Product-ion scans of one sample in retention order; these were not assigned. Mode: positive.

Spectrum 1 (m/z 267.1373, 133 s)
74.0662/196
84.0875/45
91.0610/43
103.0602/38
110.0765/112
120.0865/999
121.0885/63
131.0563/60
136.0818/78
149.0634/53
152.9587/50
158.1014/61
166.0922/208
193.0204/83

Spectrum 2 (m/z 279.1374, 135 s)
70.0709/58
91.0598/145
92.0638/14
110.0777/16
116.0759/244
117.0789/17
118.0690/20
119.0541/203
120.0588/21
120.0865/42
123.0843/27
136.0803/999
137.0836/75
147.0463/15
166.0919/17
234.9535/15
235.9557/23
236.9548/23

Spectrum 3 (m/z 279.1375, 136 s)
70.0716/66
91.0596/186
92.0643/14
107.0560/15
109.0682/13
116.0758/281
117.0777/12
118.0708/28
119.0539/218
120.0580/19
120.0868/55
129.1062/13
136.0807/999
137.0831/88
147.0493/15
234.9555/14
235.9572/15
236.9537/28

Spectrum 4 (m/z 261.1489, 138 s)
70.0706/80
84.0505/446
84.0885/150
86.1031/999
120.0871/98
130.0549/164
132.1075/360
143.1225/166
146.0647/133
170.1230/82
189.1276/84
198.1155/185
212.9266/87
234.9575/136
235.9554/83
244.1234/86
244.9386/123
248.9493/111

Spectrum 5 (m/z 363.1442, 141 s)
84.0497/51
86.0420/74
86.1031/42
110.0762/36
111.0588/33
113.0784/49
136.0804/35
141.0702/51
150.0629/40
170.0885/35
232.1129/65
260.1060/322
261.1080/41
278.1169/456
279.1203/38
304.0959/999
305.0983/154
315.0520/33

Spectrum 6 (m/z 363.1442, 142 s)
69.0154/41
86.0399/121
86.1031/93
110.0767/37
113.0772/32
129.1073/34
132.1078/39
136.0801/36
150.0592/42
176.0725/38
188.0724/42
232.1120/62
260.1066/356
261.1135/32
278.1164/375
279.1206/67
304.0953/999
305.1003/129

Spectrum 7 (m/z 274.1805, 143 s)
70.0716/99
72.0880/69
84.0881/151
86.1031/185
107.0557/70
110.0755/71
116.0767/123
120.0862/72
121.0708/147
129.1054/170
132.1074/120
136.0811/130
147.1208/75
157.1391/73
198.9342/194
216.9446/202
234.9547/999
252.9650/361

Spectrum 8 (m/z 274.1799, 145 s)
72.0888/119
84.0882/139
86.1028/159
110.0772/97
112.1173/61
115.0924/152
116.0744/100
129.1054/155
130.0916/76
132.1070/103
136.0788/111
146.0643/61
147.1169/126
175.1224/82
198.9348/207
216.9452/313
234.9550/999
252.9661/327

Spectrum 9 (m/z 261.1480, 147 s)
84.0503/999
84.0865/171
86.1024/894
110.0776/99
130.0549/329
130.0887/115
132.0870/209
132.1070/301
142.0549/275
144.0865/316
159.0962/400
169.0896/124
170.0654/109
170.1218/135
198.1167/276
234.9573/148
236.9508/112
244.1191/100

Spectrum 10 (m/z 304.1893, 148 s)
74.0670/168
84.0862/208
86.1030/292
100.0808/999
102.0968/236
110.0703/92
123.1224/116
125.0656/120
128.0769/85
129.1080/153
130.0933/92
132.1067/270
137.1125/99
145.1019/435
146.0857/303
147.1158/97
215.1423/104
259.1666/96

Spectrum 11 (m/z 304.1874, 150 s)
74.0659/132
85.0339/219
86.1020/374
97.0695/105
100.0811/999
101.0769/118
102.0967/176
110.0761/135
115.0804/105
125.0653/340
132.1074/291
136.0806/111
137.1129/110
143.0748/117
145.1015/550
146.0852/253
227.0935/100
233.1525/101

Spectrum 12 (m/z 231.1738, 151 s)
69.0774/39
70.0719/363
72.0874/887
73.0893/28
84.0862/101
86.1020/779
87.1062/54
103.0582/24
110.0789/32
116.0755/999
117.0771/47
130.0753/27
130.0909/49
132.1064/93
141.1071/27
147.1191/33
170.0652/26
187.1481/41

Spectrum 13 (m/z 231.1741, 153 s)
70.0718/299
71.0732/25
72.0873/915
73.0900/28
84.0863/81
86.1024/673
87.1048/49
110.0749/27
116.0760/999
117.0794/67
120.0857/24
129.1055/20
130.0718/20
130.0912/47
132.0871/20
132.1063/78
187.1484/26
212.1649/24

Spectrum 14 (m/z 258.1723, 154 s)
70.0725/196
72.0872/220
84.0496/468
84.0868/313
86.1024/507
110.0754/180
116.0758/274
120.0861/156
130.0932/213
138.0959/637
155.1234/183
158.0980/440
170.0636/262
175.1239/609
182.1323/400
183.1171/999
200.1429/264
234.9553/564

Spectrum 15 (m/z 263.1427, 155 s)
70.0723/577
84.0855/149
86.1024/212
110.0776/162
115.0595/117
120.0855/220
130.0695/145
130.0926/147
132.0849/151
136.0805/137
137.0642/737
142.0694/314
144.0843/196
159.0966/219
170.0641/999
171.0677/269
188.0752/425
197.0430/188

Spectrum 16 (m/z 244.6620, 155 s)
84.0873/384
86.1028/185
129.1074/144
130.0907/149
147.1178/108
151.0505/319
152.0571/149
156.0856/265
164.0552/106
182.0676/999
183.0693/129
202.0768/102
210.0636/150
215.0858/315
217.1010/281
218.1076/127
228.0716/206
230.1068/292

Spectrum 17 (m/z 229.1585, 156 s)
70.0719/375
72.0872/305
84.0881/34
86.1024/457
87.1060/22
107.0531/25
113.1114/24
115.0606/16
116.0757/999
117.0799/39
120.0842/28
121.0682/16
123.0487/28
130.0936/18
132.1077/23
141.1079/18
149.0637/61
163.0801/34

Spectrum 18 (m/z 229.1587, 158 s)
70.0720/334
72.0872/192
84.0870/40
86.1024/606
87.1070/42
107.0529/32
110.0763/45
116.0760/999
117.0796/70
120.0843/32
123.0478/40
129.1075/19
130.0897/19
132.0883/26
141.1090/29
147.1198/18
149.0621/26
156.0814/18

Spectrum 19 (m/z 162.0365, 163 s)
79.0597/41
89.0440/324
90.0468/29
91.0592/45
95.0560/35
105.0509/41
106.0700/52
107.0544/80
116.0547/999
117.0597/129
119.0235/34
133.0569/100
134.0650/325
143.0409/50
144.0502/613
145.0550/68
146.0651/37
148.0446/54

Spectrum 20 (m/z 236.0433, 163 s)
110.0753/48
116.0542/89
133.0580/42
134.0650/131
144.0494/180
146.0638/60
147.0487/52
148.0450/53
161.0529/65
162.0594/999
163.0652/71
174.0272/44
178.0548/54
192.0357/64
202.0216/92
210.0475/94
220.0329/128
228.0581/48

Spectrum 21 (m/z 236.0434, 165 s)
116.0549/89
134.0658/117
136.0800/38
144.0500/183
148.0451/55
162.0599/999
163.0633/107
174.0285/42
192.0381/75
202.0226/92
208.0112/41
208.0373/40
208.0668/41
210.0487/104
217.9926/46
218.0167/37
220.0329/117
228.0602/85

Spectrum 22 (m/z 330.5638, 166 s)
144.0489/51
162.0596/999
163.0630/96
190.0541/46
192.0380/48
202.0215/83
208.0647/67
210.0477/82
220.0318/86
228.0580/51
238.0424/136
246.0113/74
254.0374/60
256.0522/111
264.0214/177
282.0316/363
283.0348/34
300.0424/45

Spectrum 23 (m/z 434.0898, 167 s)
162.0595/553
163.0626/65
190.0539/91
202.0205/12
208.0643/130
209.0678/16
220.0318/14
230.0461/999
231.0489/55
236.0419/16
238.0414/22
246.0107/60
256.0518/29
264.0213/135
265.0257/15
282.0318/300
283.0358/34
300.0417/40

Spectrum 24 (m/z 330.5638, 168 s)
144.0487/51
162.0594/999
163.0624/93
190.0545/44
192.0374/52
202.0218/87
208.0641/43
210.0475/81
220.0316/100
228.0584/49
236.0276/41
238.0417/123
246.0106/67
254.0371/70
256.0524/126
264.0218/166
282.0318/354
300.0413/47

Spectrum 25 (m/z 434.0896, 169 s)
110.0763/25
162.0595/649
163.0617/66
190.0533/89
208.0649/152
209.0671/20
220.0325/23
230.0460/999
231.0489/50
236.0427/20
238.0420/24
246.0109/73
256.0518/29
264.0217/172
265.0233/18
282.0319/331
283.0362/49
300.0416/36

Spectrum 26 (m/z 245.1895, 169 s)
84.0859/54
86.1024/218
116.0550/74
130.0938/47
134.0642/123
144.0498/126
162.0594/999
163.0630/56
174.0269/72
192.0371/98
202.0202/109
208.0318/60
210.0483/230
218.0179/71
220.0325/183
228.0575/115
236.0266/118
238.0426/212

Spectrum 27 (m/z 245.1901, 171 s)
69.0766/74
84.0863/102
86.1023/660
116.0551/111
134.0649/87
144.0497/132
162.0602/999
163.0626/68
174.0282/69
192.0378/128
202.0213/121
208.0320/81
210.0486/217
218.0177/67
220.0328/188
228.0571/170
236.0265/158
238.0417/203

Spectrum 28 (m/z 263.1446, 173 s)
70.0721/84
72.0878/74
84.0858/60
86.1020/71
91.0599/79
103.0593/99
110.0763/90
116.0761/189
117.0379/66
120.0860/999
121.0882/55
130.0909/44
136.0781/66
145.0332/219
149.0632/58
170.0663/71
177.0592/267
221.0601/44

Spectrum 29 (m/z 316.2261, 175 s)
72.0873/93
86.1025/74
110.0752/73
126.0714/45
129.1066/47
132.0485/50
150.0591/101
159.1165/42
171.1534/72
173.1324/84
187.0898/58
231.0798/340
233.1446/98
257.1067/44
259.1223/370
277.1331/999
284.1179/194
302.1281/330

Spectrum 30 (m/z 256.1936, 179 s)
84.0868/30
94.0710/18
96.0868/29
107.0785/19
108.0858/28
110.0752/29
110.1021/18
120.0856/34
122.1013/32
124.1167/23
132.0485/23
180.1439/20
212.0582/20
220.1738/414
221.1766/49
238.1837/696
239.1874/56
256.1943/999

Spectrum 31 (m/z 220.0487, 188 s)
107.0542/141
110.0775/102
118.0701/117
128.0548/346
129.0585/93
130.0683/72
132.0500/130
146.0649/999
147.0678/145
156.0608/150
160.0263/74
162.0587/93
183.0301/67
184.0094/81
184.0530/61
186.0280/74
202.0210/225
204.0368/76

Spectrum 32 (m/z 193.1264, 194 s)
79.0611/29
91.0598/150
104.0529/21
105.0449/14
105.0747/187
110.0759/60
115.0581/14
118.0698/70
128.0542/536
129.0549/73
131.0908/52
132.0492/172
133.0522/17
133.1057/229
135.0482/15
146.0648/999
147.0683/173
147.1231/21

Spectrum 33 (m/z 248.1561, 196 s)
84.0861/208
91.0592/170
103.0597/87
107.0549/212
110.0761/149
112.1178/230
113.0748/120
120.0629/78
120.0867/97
131.0541/148
137.0302/83
155.1225/595
179.0896/105
182.0770/89
210.0727/120
220.0307/78
225.0956/999
226.0956/117

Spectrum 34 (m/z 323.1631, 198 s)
84.0864/51
86.1019/78
96.0862/110
110.0759/75
120.0861/145
124.0806/999
125.0848/60
129.1065/86
136.0806/190
137.0655/72
164.0758/145
181.1009/66
182.0856/76
223.0306/71
241.0410/57
246.1166/65
260.1294/57
287.0179/160

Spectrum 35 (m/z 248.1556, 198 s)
84.0862/158
91.0609/72
103.0592/67
107.0540/177
110.0775/115
112.1167/200
113.0762/118
120.0623/80
131.0544/102
155.1230/514
182.0744/62
205.0205/78
209.0426/83
210.0709/139
223.0331/92
225.0947/999
226.0978/161
241.0414/77

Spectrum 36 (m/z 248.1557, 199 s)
84.0866/146
91.0603/108
103.0597/89
104.0667/73
107.0544/149
112.1176/268
113.0759/132
119.0537/101
120.0609/85
131.0536/116
155.1223/631
182.0768/75
207.0844/89
210.0706/173
223.0318/97
225.0945/999
226.0978/154
241.0412/74

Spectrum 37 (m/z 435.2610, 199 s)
70.0715/204
86.1026/999
110.0765/315
120.0855/345
129.1075/338
136.0803/310
147.1167/290
159.0951/207
173.1317/203
185.1694/786
199.1124/575
204.1384/502
215.1421/273
227.1060/677
301.1553/256
318.1804/386
431.2622/201
433.2791/274

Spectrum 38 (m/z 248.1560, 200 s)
84.0871/148
91.0602/83
104.0670/64
107.0547/125
110.0764/69
112.1172/200
113.0761/89
119.0538/66
120.0618/69
129.1430/62
131.0542/108
155.1230/532
182.0783/70
207.0851/61
210.0712/102
223.0312/48
225.0950/999
226.0964/156

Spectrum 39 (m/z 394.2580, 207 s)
72.0872/263
86.1025/808
110.0748/195
120.0863/755
136.0806/999
147.1179/174
158.0992/246
159.0961/333
159.1192/185
161.0975/244
166.0910/193
170.0632/177
175.1221/413
185.1672/469
189.0925/278
199.1496/247
270.1482/369
271.1802/313

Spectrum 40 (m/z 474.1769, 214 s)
86.1028/39
107.0543/24
137.0646/47
187.1484/61
205.1371/26
206.1222/283
207.1233/32
235.1463/25
236.1312/174
243.1380/32
250.1483/37
277.1949/28
324.2303/27
455.2552/115
456.2584/31
472.1546/36
472.2832/219
474.1763/999

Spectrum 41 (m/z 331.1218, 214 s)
120.0842/45
121.0706/82
123.0486/325
124.0531/34
137.0658/52
149.0642/999
150.0674/57
152.0767/100
161.0646/325
162.0674/42
165.0586/84
175.0786/40
249.0945/54
259.1179/104
267.1064/37
277.0889/43
280.0780/42
295.0987/67

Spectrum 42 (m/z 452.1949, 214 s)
86.1022/188
110.0761/162
120.0864/315
126.0960/233
136.0801/115
159.0974/182
159.1173/228
180.1064/166
187.1133/111
188.0409/140
239.1792/814
260.0593/114
267.1754/116
273.1719/210
299.1861/564
300.1886/123
427.2026/123
452.1939/999

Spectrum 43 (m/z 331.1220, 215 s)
70.0719/43
110.0770/43
119.0896/41
120.0872/81
121.0710/54
123.0488/352
137.0632/43
149.0647/999
150.0681/74
152.0760/137
161.0645/374
165.0601/57
170.0863/59
225.0936/68
259.1180/85
277.0903/40
280.0756/66
295.1006/64

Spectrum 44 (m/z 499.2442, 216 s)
84.0500/193
86.1020/421
102.0604/172
110.0758/399
120.0864/533
132.1068/197
136.0807/234
137.0654/228
143.1233/171
156.0819/256
159.0966/346
170.0652/263
197.1320/246
236.1324/999
243.1367/180
307.2052/186
309.1331/172
496.2867/180

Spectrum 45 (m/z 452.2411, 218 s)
86.1025/180
100.0811/319
110.0758/59
120.0869/159
126.0961/76
136.0797/51
146.0857/999
147.0881/94
156.0703/102
159.1161/41
166.0910/56
180.1072/44
213.1643/59
239.1788/122
241.1581/58
259.1692/212
299.1866/60
347.1310/67

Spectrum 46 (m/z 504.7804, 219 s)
72.0873/249
86.1021/801
110.0763/960
120.0855/478
132.1069/281
136.0812/203
137.0642/229
159.0975/261
229.1582/999
236.1322/776
252.1128/389
279.1380/489
324.1339/316
409.2227/257
437.2156/314
438.1747/400
485.2664/297
502.2938/476

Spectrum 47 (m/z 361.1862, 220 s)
84.0865/29
86.1015/28
107.0905/21
110.0759/46
119.0915/20
120.0858/46
129.1069/30
133.1055/23
136.0808/26
147.1221/21
159.1193/28
170.0653/21
231.1230/29
289.1656/999
290.1702/141
291.1696/24
303.1790/31
361.1861/898

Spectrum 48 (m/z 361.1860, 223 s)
84.0877/94
86.1021/416
87.1057/75
107.0535/67
107.0921/61
110.0766/85
116.0769/63
120.0864/128
126.0261/98
130.0712/76
131.0894/79
136.0807/77
147.1216/84
193.1608/78
199.1871/97
289.1644/999
290.1693/116
361.1838/629

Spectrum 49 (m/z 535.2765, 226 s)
86.1021/180
112.0814/103
116.0754/552
120.0857/479
130.0903/135
132.0710/559
136.0805/84
159.0964/76
225.1632/390
226.1671/77
243.1749/130
245.1534/999
246.1565/128
247.1144/74
253.1580/256
263.1420/752
264.1450/127
273.1479/418

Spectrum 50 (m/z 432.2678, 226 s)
86.1025/632
120.0858/153
129.1074/140
130.0708/130
130.0908/165
136.0805/999
147.1187/239
159.0975/324
173.1339/204
187.1121/336
215.1075/197
216.1265/132
249.1631/130
251.1072/165
260.2010/164
273.1308/185
279.1011/377
378.1680/138

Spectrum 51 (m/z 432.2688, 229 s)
86.1021/724
120.0848/156
130.0681/129
130.0907/142
136.0807/999
147.1175/213
159.0948/214
187.1121/327
199.1855/123
215.1066/221
243.0922/171
249.1652/154
251.1047/156
260.1996/181
279.1003/338
328.1889/120
378.1681/146
391.2143/126

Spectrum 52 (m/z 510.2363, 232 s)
86.1021/66
120.0862/184
136.0806/79
157.9932/103
188.0380/131
215.1308/168
231.0685/58
260.0601/159
273.1698/198
277.1229/89
286.0745/62
318.1012/88
331.2129/188
357.2283/469
358.2327/104
376.1444/121
434.1846/115
510.2364/999

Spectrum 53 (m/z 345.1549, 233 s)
84.0856/32
86.1032/46
105.0758/37
119.0900/49
120.0869/71
121.0692/39
147.1219/45
159.1191/38
171.1511/31
215.1277/68
273.1342/995
273.1778/34
274.1411/112
287.1487/74
299.1042/35
309.0878/38
327.1037/63
345.1551/999

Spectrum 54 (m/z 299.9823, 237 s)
177.0157/393
178.0177/43
189.9678/268
193.9767/296
194.9795/32
203.0315/51
207.9777/466
225.9882/693
226.9930/60
227.9854/34
235.0028/999
236.0071/131
236.9996/102
243.9986/859
245.0011/67
262.0111/34
281.0082/241
283.9740/49

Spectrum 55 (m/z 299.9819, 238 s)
177.0160/361
178.0175/41
189.9681/224
193.9773/340
194.9814/41
196.0102/49
203.0303/67
207.9786/435
225.9885/674
226.9919/46
235.0030/999
236.0067/152
237.0005/68
243.9985/719
245.0006/45
281.0077/251
282.0106/43
283.9757/40

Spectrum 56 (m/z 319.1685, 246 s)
106.0703/77
124.0815/67
131.0760/63
133.1051/67
134.0647/198
135.0734/56
145.1065/69
148.0804/999
149.0856/155
159.1216/106
161.1373/49
166.0908/810
167.0949/81
176.0750/183
194.0852/676
195.0891/63
253.1984/68
259.1485/108

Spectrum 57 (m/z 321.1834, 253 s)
83.0918/143
105.0745/67
108.0862/765
126.0956/276
134.0639/114
136.0807/583
137.0839/70
148.0807/494
149.0864/70
150.0963/999
151.0987/84
166.0908/331
168.1062/749
178.0907/466
194.0849/356
196.1001/253
233.1687/131
261.1588/84

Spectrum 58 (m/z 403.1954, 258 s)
93.0759/16
107.0888/16
123.0836/16
137.0654/18
145.1065/28
147.1204/19
273.1399/25
273.1715/116
274.1710/19
310.0326/15
327.1755/17
331.1760/999
332.1772/195
333.1809/39
345.1899/140
346.1994/30
357.1630/17
403.1961/939

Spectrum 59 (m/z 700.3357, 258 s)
180.1055/51
301.1587/95
303.1729/60
408.1581/68
450.1722/999
451.1771/691
452.1786/182
453.1756/50
536.2360/53
573.2386/219
574.2452/195
575.2535/277
576.2609/235
577.2667/110
656.1846/105
697.3094/55
698.3223/644
700.3370/881

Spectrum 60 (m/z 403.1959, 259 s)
86.1035/23
97.0698/21
109.1059/20
119.0892/19
120.0856/20
121.1069/25
145.1065/25
147.1213/25
153.0955/33
165.0934/20
215.1143/23
273.1385/33
273.1705/124
331.1758/999
332.1792/207
345.1891/125
357.1902/25
403.1955/876

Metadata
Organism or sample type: Mus musculus
Acquired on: impact
Sample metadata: infection phase: post; extract: 50% methanol; latitude and longitude as deposited: 32.84 N, 117.26 W; material: feces; treatment: Trypanosoma cruzi infection (CL+Luc); time: day 14 post-infection; health: Chagas disease (infected); method: LC-MS C18 positive ESI, maXis Impact
